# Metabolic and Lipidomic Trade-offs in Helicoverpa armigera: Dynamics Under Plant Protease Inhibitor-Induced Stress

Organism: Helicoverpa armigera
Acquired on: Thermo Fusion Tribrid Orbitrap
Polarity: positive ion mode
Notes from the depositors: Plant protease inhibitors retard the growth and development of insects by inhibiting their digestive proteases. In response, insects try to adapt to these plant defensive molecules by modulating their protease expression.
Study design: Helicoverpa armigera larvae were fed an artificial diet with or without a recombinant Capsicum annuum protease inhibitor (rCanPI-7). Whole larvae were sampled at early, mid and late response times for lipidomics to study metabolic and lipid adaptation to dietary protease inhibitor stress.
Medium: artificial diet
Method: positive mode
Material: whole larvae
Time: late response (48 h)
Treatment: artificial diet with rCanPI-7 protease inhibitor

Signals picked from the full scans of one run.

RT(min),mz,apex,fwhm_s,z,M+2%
12.83,799.1000,1.5e5,13,-,-
12.83,710.6290,1.3e5,11,-,-
12.83,917.5950,1.0e5,24,-,-
12.83,678.6401,8.3e4,11,-,-
12.83,1059.6124,8.2e4,9,-,-
12.86,701.5478,5.3e5,7,1,-
12.86,862.6292,2.7e5,9,1,-
12.86,759.6785,2.4e5,17,-,-
12.86,657.5433,2.1e5,9,-,-
12.86,793.6186,1.8e5,15,1,-
12.86,907.7006,1.8e5,20,1,-
12.86,648.6295,1.4e5,15,-,-
12.86,824.1063,1.4e5,13,-,-
12.89,652.5877,6.2e5,16,1,-
12.89,626.6085,5.0e5,13,1,-
12.89,599.5012,1.9e5,31,-,-
12.89,685.5374,1.7e5,17,-,-
12.89,661.5936,1.4e5,9,-,-
12.89,670.5777,1.1e5,11,-,-
12.92,638.6080,1.4e6,11,1,-
12.92,594.5458,1.1e6,22,1,-
12.92,593.5982,9.2e5,13,1,-
12.92,716.6405,8.8e5,13,1,-
12.92,608.5980,7.2e5,13,1,-
12.92,597.5455,7.2e5,11,1,-
12.92,902.7450,6.5e5,15,1,-
12.92,620.5982,6.1e5,11,1,-
12.92,668.6553,5.7e5,15,1,-
12.92,635.5014,5.5e5,15,1,-
12.92,878.7466,4.6e5,20,-,-
12.92,1188.0345,4.2e5,9,-,-
12.92,682.6345,3.3e5,13,1,-
12.92,721.5952,3.2e5,22,1,-
12.92,295.2630,3.2e5,20,-,-
12.92,354.4093,2.7e5,46,-,-
12.92,568.5299,2.5e5,25,1,-
12.92,466.4983,2.5e5,13,-,-
12.92,908.7341,2.0e5,13,-,-
12.92,768.6292,1.9e5,11,-,-
12.92,632.5971,1.5e5,24,-,-
12.92,882.7180,1.5e5,13,-,-
12.92,723.6042,1.4e5,19,-,-
12.92,852.7293,1.4e5,15,-,-
12.92,620.5610,1.4e5,11,-,-
12.92,905.6055,1.2e5,26,-,-
12.92,331.2842,9.0e4,13,-,-
12.95,602.5873,1.1e6,11,1,-
12.95,687.5150,8.5e5,19,1,15
12.95,755.5033,2.2e5,22,-,-
12.95,339.3449,1.9e5,69,-,-
12.95,590.5874,1.5e5,11,-,-
12.95,630.5804,9.1e4,13,-,-
12.98,758.2230,6.5e5,13,1,54
12.98,341.3048,5.2e5,17,-,-
12.98,605.5505,2.9e5,17,1,-
12.98,623.5614,2.2e5,11,1,-
12.98,661.5175,2.0e5,15,-,-
13.01,784.6826,1.2e6,9,1,-
13.01,791.6634,9.0e5,19,1,19
13.01,789.6425,5.8e5,15,-,-
13.01,877.7286,3.1e5,15,-,-
13.01,922.7714,3.0e5,17,1,-
13.01,508.5454,2.5e5,11,-,-
13.01,642.5675,2.0e5,17,1,-
13.01,698.2552,1.9e5,11,-,-
13.01,677.4858,1.2e5,19,-,-
13.01,718.6466,8.5e4,7,-,-
13.04,784.6218,1.4e6,19,1,-
13.04,836.6143,1.3e6,37,1,16
13.04,832.7031,4.7e5,15,1,-
13.04,782.6039,3.4e5,17,1,-
13.04,596.5617,3.1e5,29,-,-
13.04,692.6195,3.0e5,17,1,-
13.04,883.7006,2.0e5,26,-,-
13.04,713.5316,2.0e5,13,-,-
13.04,692.6552,1.8e5,11,1,-
13.04,806.6044,1.2e5,17,-,-
13.04,870.7188,1.1e5,11,-,-
13.04,951.7054,1.1e5,26,-,-
13.08,783.6368,3.7e5,19,-,-
13.08,668.5831,2.3e5,15,1,-
13.08,980.5633,1.5e5,9,-,-
13.08,552.5716,1.5e5,9,-,-
13.08,919.7795,1.0e5,17,-,-
13.11,640.6241,8.2e5,15,1,-
13.11,858.7189,7.3e5,25,1,-
13.11,671.5587,7.2e5,15,1,-
13.11,502.3165,5.7e5,17,-,-
13.11,628.3748,4.5e5,17,-,-
13.11,610.6140,4.0e5,15,1,-
13.11,1056.6726,3.6e5,17,1,-
13.11,1030.6572,2.8e5,15,1,-
13.11,957.7877,2.1e5,19,1,-
13.11,892.7606,2.0e5,26,1,-
13.11,486.2931,1.9e5,17,-,-
13.11,582.5455,1.9e5,22,-,-
13.11,1035.6127,1.8e5,15,-,-
13.11,684.6504,1.3e5,11,-,-
13.11,652.6241,1.2e5,15,-,-
13.11,925.6893,1.2e5,17,-,-
